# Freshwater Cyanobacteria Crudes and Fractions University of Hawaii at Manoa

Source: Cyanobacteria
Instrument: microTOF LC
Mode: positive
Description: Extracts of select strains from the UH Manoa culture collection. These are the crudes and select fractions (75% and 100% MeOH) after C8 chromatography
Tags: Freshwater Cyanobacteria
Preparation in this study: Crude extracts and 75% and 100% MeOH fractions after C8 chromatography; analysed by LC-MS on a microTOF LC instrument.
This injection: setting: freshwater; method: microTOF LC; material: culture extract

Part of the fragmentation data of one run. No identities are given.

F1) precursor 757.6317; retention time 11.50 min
mz,intensity
234.147,14
277.171,12
294.280,10
304.304,12
394.707,12
657.621,11
675.411,11
754.612,19
755.604,22
757.621,100

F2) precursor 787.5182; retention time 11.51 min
mz,intensity
195.008,43
613.479,100
614.464,25
617.500,28
713.711,25
770.672,26
783.667,28
784.657,40
785.500,62
785.640,38

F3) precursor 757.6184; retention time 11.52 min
mz,intensity
585.439,9
611.574,8
619.529,9
649.473,9
661.501,8
667.631,10
692.448,9
699.611,8
737.656,9
757.618,100

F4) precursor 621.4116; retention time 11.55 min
mz,intensity
289.991,19
331.954,23
396.952,18
413.961,18
455.986,37
475.985,32
477.998,38
540.009,100
558.014,55
621.416,68

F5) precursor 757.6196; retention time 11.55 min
mz,intensity
404.340,10
641.586,10
643.574,9
679.210,13
680.590,10
695.353,10
754.673,22
755.629,27
756.114,10
757.619,100

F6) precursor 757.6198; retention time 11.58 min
mz,intensity
206.120,10
217.107,10
243.167,11
509.478,9
587.446,9
644.625,11
711.397,13
754.709,12
755.634,17
757.610,100

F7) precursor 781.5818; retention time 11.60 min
mz,intensity
376.026,5
414.153,6
497.307,30
498.322,8
525.337,12
613.462,6
777.594,8
778.639,9
780.015,6
781.588,100

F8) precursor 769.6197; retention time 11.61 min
mz,intensity
236.151,14
249.107,13
266.119,14
305.172,13
426.160,14
437.211,16
685.438,12
766.638,16
767.624,18
769.624,100

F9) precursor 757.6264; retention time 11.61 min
mz,intensity
150.129,8
260.153,8
310.305,9
627.584,8
633.506,8
673.607,11
712.383,9
736.627,9
755.642,19
757.625,100

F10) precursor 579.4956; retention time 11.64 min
mz,intensity
177.085,9
201.153,6
254.255,8
282.281,13
286.233,7
299.298,6
501.195,7
558.442,7
561.852,6
579.495,100

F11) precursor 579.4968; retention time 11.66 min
mz,intensity
265.029,5
282.310,7
296.284,5
325.269,5
338.305,5
344.314,8
504.440,5
561.368,6
576.389,8
579.497,100

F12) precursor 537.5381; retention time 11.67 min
mz,intensity
170.098,12
255.252,15
270.316,16
281.290,20
282.282,100
283.286,17
292.315,12
299.303,22
451.421,13
535.372,28

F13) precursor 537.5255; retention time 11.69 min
mz,intensity
273.796,14
281.313,27
282.281,100
283.279,14
300.306,22
354.837,14
429.377,13
503.524,13
519.164,12
535.507,12

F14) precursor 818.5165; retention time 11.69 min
mz,intensity
315.288,13
579.278,17
591.488,100
592.499,26
603.639,13
611.369,17
720.847,13
745.720,13
815.689,23
816.650,26

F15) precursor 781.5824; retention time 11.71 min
mz,intensity
243.082,1
313.275,1
341.306,1
497.309,11
498.307,3
499.316,1
525.337,7
526.341,3
527.350,1
781.581,100

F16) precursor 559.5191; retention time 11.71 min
mz,intensity
234.128,5
261.131,7
330.301,7
335.126,6
414.347,5
540.571,10
556.530,11
557.473,18
557.689,6
559.520,100

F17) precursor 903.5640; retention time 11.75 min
mz,intensity
502.695,37
504.223,23
591.252,25
593.254,31
610.260,24
883.316,26
893.081,34
901.157,34
901.716,52
903.577,100

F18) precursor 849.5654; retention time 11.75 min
mz,intensity
315.197,17
332.320,15
356.268,16
408.387,17
427.280,16
525.355,19
552.253,15
781.577,100
782.575,46
843.941,16

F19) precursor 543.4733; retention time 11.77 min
mz,intensity
185.157,21
214.134,27
215.120,12
323.100,18
367.398,15
409.251,21
472.409,13
496.838,14
500.317,14
543.472,100

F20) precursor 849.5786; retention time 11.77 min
mz,intensity
253.138,19
287.129,17
293.225,20
589.425,20
781.576,100
782.579,54
845.601,33
846.581,18
847.241,30
847.705,19

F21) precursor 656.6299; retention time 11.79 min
mz,intensity
150.129,100
217.004,68
251.235,71
273.153,55
420.194,58
475.323,55
542.381,61
653.492,71
653.542,63
654.594,84

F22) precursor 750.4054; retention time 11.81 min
mz,intensity
316.148,16
575.501,34
694.563,17
709.376,100
710.388,73
711.373,79
712.388,38
733.291,16
746.630,15
747.581,22

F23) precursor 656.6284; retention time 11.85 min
mz,intensity
312.239,24
341.245,20
344.266,20
362.309,17
364.375,20
376.323,19
557.403,24
639.424,24
654.613,18
656.630,100

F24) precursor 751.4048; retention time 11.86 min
mz,intensity
496.383,9
681.588,9
693.345,15
709.382,100
710.378,57
711.224,14
711.378,45
712.374,34
748.468,9
749.645,9

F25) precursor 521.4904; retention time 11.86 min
mz,intensity
232.064,61
236.200,100
251.225,51
270.316,80
337.230,59
374.803,63
408.336,46
475.327,61
506.418,61
518.531,51

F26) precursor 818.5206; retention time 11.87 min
mz,intensity
225.116,14
254.204,14
313.282,19
353.278,14
591.496,100
592.502,66
720.128,15
815.659,45
816.663,22
818.518,53

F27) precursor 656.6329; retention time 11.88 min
mz,intensity
164.149,13
247.250,13
254.275,13
283.275,22
330.278,16
473.310,21
546.262,13
591.469,16
625.956,13
656.630,100

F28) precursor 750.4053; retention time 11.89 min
mz,intensity
380.141,10
427.319,8
495.319,8
693.346,8
709.375,100
710.379,49
711.385,55
712.394,14
747.479,16
748.495,10

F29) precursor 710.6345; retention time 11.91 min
mz,intensity
219.206,34
270.117,45
456.324,41
653.460,35
689.633,36
690.659,36
706.461,51
706.815,100
707.169,36
708.630,75

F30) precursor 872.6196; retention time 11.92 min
mz,intensity
375.247,36
388.124,56
440.263,36
459.366,36
617.484,39
646.507,40
776.938,44
868.719,76
869.680,100
870.678,81

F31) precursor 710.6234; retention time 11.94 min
mz,intensity
224.122,44
309.227,43
550.322,44
597.453,49
600.526,40
613.499,52
631.454,57
668.405,41
707.581,100
708.641,92

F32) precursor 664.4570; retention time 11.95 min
mz,intensity
237.230,15
268.308,15
379.197,17
438.246,17
495.269,22
553.392,13
607.410,15
662.605,30
662.719,15
664.456,100

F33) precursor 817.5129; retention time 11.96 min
mz,intensity
195.097,11
353.271,20
579.270,18
591.494,100
592.495,39
633.506,10
813.656,13
814.699,12
815.642,78
817.520,44

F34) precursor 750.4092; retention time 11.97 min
mz,intensity
265.215,10
404.275,8
546.858,8
693.350,9
694.343,8
695.354,17
709.383,100
710.383,53
711.383,64
712.394,19

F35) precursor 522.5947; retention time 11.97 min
mz,intensity
270.315,10
284.349,7
298.355,8
449.446,7
481.303,7
503.138,8
507.250,7
519.323,10
519.498,7
522.591,100

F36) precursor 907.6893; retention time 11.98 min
mz,intensity
325.281,10
497.314,29
503.244,22
504.239,19
651.453,11
796.318,10
839.496,29
903.953,9
904.565,11
907.686,100

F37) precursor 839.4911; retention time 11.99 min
mz,intensity
270.982,4
288.994,2
301.216,2
329.025,4
583.253,49
584.255,9
585.251,3
708.950,1
837.648,1
839.496,100

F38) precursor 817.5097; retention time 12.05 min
mz,intensity
341.057,4
353.263,20
579.286,16
591.495,100
592.497,45
593.510,6
633.507,6
634.501,5
815.678,5
817.510,39

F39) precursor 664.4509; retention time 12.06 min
mz,intensity
369.209,9
396.212,17
421.214,8
438.220,14
620.434,7
621.410,13
622.013,10
622.414,6
662.451,7
664.459,100

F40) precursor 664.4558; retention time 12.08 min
mz,intensity
246.929,4
399.139,4
420.218,8
438.220,7
605.896,5
620.442,7
621.427,10
622.029,16
662.389,5
664.453,100

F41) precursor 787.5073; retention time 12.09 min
mz,intensity
195.006,43
597.482,22
613.479,100
614.477,46
615.496,53
616.504,22
769.498,34
770.500,22
785.494,36
787.510,36

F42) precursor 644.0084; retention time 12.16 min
mz,intensity
275.719,16
313.227,17
395.239,20
481.835,17
509.205,17
518.220,19
536.902,19
560.402,17
640.134,25
644.013,100

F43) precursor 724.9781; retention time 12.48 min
mz,intensity
473.754,9
512.793,8
582.024,21
622.023,14
663.943,12
681.952,16
683.948,20
701.964,100
703.963,32
711.966,25

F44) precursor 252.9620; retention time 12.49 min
mz,intensity
163.024,14
180.928,21
198.930,40
218.933,18
234.953,60
235.991,100
237.037,15
237.986,24
251.021,29
252.963,65

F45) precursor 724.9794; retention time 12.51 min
mz,intensity
470.471,12
561.996,12
582.009,12
681.967,16
685.944,19
701.965,100
703.951,30
704.970,12
711.948,26
713.992,12

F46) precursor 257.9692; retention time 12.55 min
mz,intensity
180.920,29
198.932,19
208.932,25
216.940,28
230.920,12
234.955,100
236.950,12
252.960,52
253.966,17
254.964,14

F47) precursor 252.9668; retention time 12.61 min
mz,intensity
153.980,12
177.917,13
198.925,10
201.036,10
216.938,32
230.881,10
234.950,100
235.988,42
242.849,11
251.007,20

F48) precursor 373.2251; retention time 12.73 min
mz,intensity
290.932,22
292.838,40
311.935,24
312.899,23
313.208,32
318.861,43
336.879,53
354.885,100
355.887,34
356.882,39

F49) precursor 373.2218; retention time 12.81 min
mz,intensity
236.876,24
247.933,44
289.694,25
298.362,25
320.869,22
325.948,26
336.878,62
354.889,100
355.894,28
356.883,29

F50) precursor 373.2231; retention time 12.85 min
mz,intensity
223.131,20
232.861,17
247.935,19
307.990,20
318.871,29
318.999,17
336.877,33
354.884,100
355.887,46
356.893,18

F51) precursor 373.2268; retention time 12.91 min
mz,intensity
247.938,24
270.911,18
272.974,18
274.134,20
288.989,20
308.920,19
318.866,19
319.862,25
336.880,33
354.884,100

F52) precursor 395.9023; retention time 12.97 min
mz,intensity
300.983,29
313.208,40
320.835,27
331.219,34
346.879,55
354.882,100
356.887,31
372.910,37
377.894,36
395.906,30

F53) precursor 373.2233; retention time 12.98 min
mz,intensity
247.924,24
269.943,25
289.998,22
318.858,44
322.951,28
336.875,39
345.379,23
352.931,22
354.881,100
355.895,49

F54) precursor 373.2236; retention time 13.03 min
mz,intensity
243.936,40
244.882,24
247.928,21
291.944,29
323.845,22
327.963,24
336.878,59
354.892,100
355.879,23
356.878,36

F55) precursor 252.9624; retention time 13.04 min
mz,intensity
180.920,19
183.910,16
198.932,33
216.944,25
218.047,18
234.954,100
235.995,65
236.967,18
237.997,49
251.015,83

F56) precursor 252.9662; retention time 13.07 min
mz,intensity
180.923,32
198.928,29
216.938,23
218.047,23
234.953,100
235.992,55
236.984,27
237.991,43
239.981,31
251.016,33

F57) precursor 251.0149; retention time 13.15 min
mz,intensity
181.077,17
198.932,14
203.941,17
215.045,24
227.946,17
234.967,15
235.988,67
236.991,39
237.992,43
251.013,100

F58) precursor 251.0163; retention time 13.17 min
mz,intensity
167.077,19
177.917,23
198.920,33
215.036,17
216.046,18
217.060,19
235.990,100
236.994,30
237.989,33
251.015,78

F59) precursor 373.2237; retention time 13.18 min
mz,intensity
245.941,52
247.935,100
258.952,51
269.949,72
297.999,67
307.991,46
310.986,70
313.945,78
355.959,54
356.879,54

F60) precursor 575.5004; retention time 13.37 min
mz,intensity
256.281,12
290.215,13
293.307,11
318.271,12
334.239,13
381.360,13
558.447,11
572.028,14
573.514,12
575.497,100

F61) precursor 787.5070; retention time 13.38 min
mz,intensity
195.004,24
575.499,18
613.472,100
614.481,34
615.496,43
616.499,21
769.494,31
770.507,23
785.490,21
787.505,43

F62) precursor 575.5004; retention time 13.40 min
mz,intensity
207.091,13
273.016,18
303.160,14
335.251,16
353.278,14
391.119,12
532.435,14
558.468,13
573.355,16
575.507,100

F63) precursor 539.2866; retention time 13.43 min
mz,intensity
254.255,13
281.296,25
282.283,100
283.287,27
299.305,26
300.307,7
310.308,15
313.276,11
537.549,11
539.288,12

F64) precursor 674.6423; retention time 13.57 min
mz,intensity
287.278,24
308.298,16
331.321,19
333.355,15
362.357,20
369.386,15
569.570,43
625.397,22
671.485,25
674.650,100

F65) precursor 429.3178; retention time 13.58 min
mz,intensity
175.089,18
297.141,18
315.118,14
352.212,16
382.169,18
383.229,15
425.292,16
426.291,13
427.259,24
429.321,100

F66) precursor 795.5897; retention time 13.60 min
mz,intensity
313.274,34
429.271,17
497.307,37
539.285,19
591.407,18
601.042,15
792.602,18
793.545,16
793.666,39
795.596,100

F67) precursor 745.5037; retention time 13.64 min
mz,intensity
313.278,41
511.335,16
551.508,19
575.496,100
576.495,22
577.509,20
628.158,22
685.662,16
742.645,17
745.503,49

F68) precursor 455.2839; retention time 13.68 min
mz,intensity
182.091,31
233.192,18
236.112,18
248.102,23
275.158,19
290.150,20
415.269,21
419.358,24
451.340,18
455.281,100

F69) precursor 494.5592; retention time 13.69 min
mz,intensity
235.006,9
251.043,12
270.326,8
295.035,8
330.162,7
431.374,8
473.337,9
491.448,9
492.464,11
494.564,100

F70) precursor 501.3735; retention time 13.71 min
mz,intensity
231.230,11
331.809,8
348.216,6
367.301,8
399.228,8
426.858,5
437.686,6
453.292,7
499.358,12
501.375,100

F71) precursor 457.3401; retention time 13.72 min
mz,intensity
182.099,17
262.146,14
275.116,19
290.161,11
300.115,21
315.155,29
329.138,15
419.319,11
454.297,18
455.287,100

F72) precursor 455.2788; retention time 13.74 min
mz,intensity
247.139,8
248.092,12
264.137,13
303.837,13
329.136,9
388.099,8
411.304,9
453.280,10
453.469,8
455.276,100

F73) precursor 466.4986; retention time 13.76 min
mz,intensity
242.248,10
243.266,9
244.262,6
257.272,10
295.155,8
406.406,7
408.426,6
460.172,9
464.326,7
466.497,100

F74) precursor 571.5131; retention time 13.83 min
mz,intensity
205.205,17
287.237,35
289.228,17
341.292,19
482.395,20
517.364,17
526.422,17
569.462,35
569.569,37
571.510,100

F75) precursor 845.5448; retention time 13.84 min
mz,intensity
285.683,32
584.253,37
619.519,100
620.530,34
621.535,35
841.503,75
841.645,33
841.675,40
842.515,53
843.685,34

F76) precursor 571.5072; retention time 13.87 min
mz,intensity
227.206,14
287.234,28
288.242,32
313.276,14
322.779,23
332.227,16
401.282,15
526.495,15
567.623,14
571.509,100

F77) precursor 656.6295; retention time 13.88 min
mz,intensity
290.150,22
345.308,19
395.049,17
399.343,19
494.397,18
653.401,24
653.579,60
654.572,25
654.647,21
656.625,100

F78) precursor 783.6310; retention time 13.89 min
mz,intensity
276.853,14
359.258,14
393.303,19
608.504,12
611.453,14
613.474,47
614.488,26
769.491,19
781.606,46
783.639,100

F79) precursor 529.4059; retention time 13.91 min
mz,intensity
223.160,5
261.945,7
304.827,7
422.379,7
471.965,6
485.410,6
489.463,6
527.404,11
527.549,7
529.403,100

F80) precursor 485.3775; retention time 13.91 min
mz,intensity
154.083,19
289.076,10
329.166,10
351.172,10
377.300,8
443.278,14
448.919,20
450.419,8
483.341,9
485.378,100

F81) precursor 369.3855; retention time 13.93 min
mz,intensity
260.102,9
268.130,11
287.896,8
323.237,9
324.328,100
325.332,38
331.910,12
338.179,12
366.287,10
369.391,65

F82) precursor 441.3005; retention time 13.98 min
mz,intensity
220.113,59
226.169,97
275.116,45
286.146,45
293.209,41
312.149,38
375.099,66
395.417,86
425.358,72
439.331,100

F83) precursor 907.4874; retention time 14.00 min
mz,intensity
270.985,8
335.254,6
583.247,30
767.490,8
839.489,100
840.489,45
841.493,10
843.589,7
879.474,7
905.664,8

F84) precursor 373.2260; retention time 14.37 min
mz,intensity
246.769,45
282.921,65
296.877,46
306.918,40
313.201,40
318.863,39
331.214,100
353.957,43
354.885,79
356.881,39

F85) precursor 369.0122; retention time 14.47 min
mz,intensity
265.942,76
285.952,80
289.000,85
306.833,93
307.895,78
324.894,89
331.217,100
336.867,72
346.007,70
354.884,72
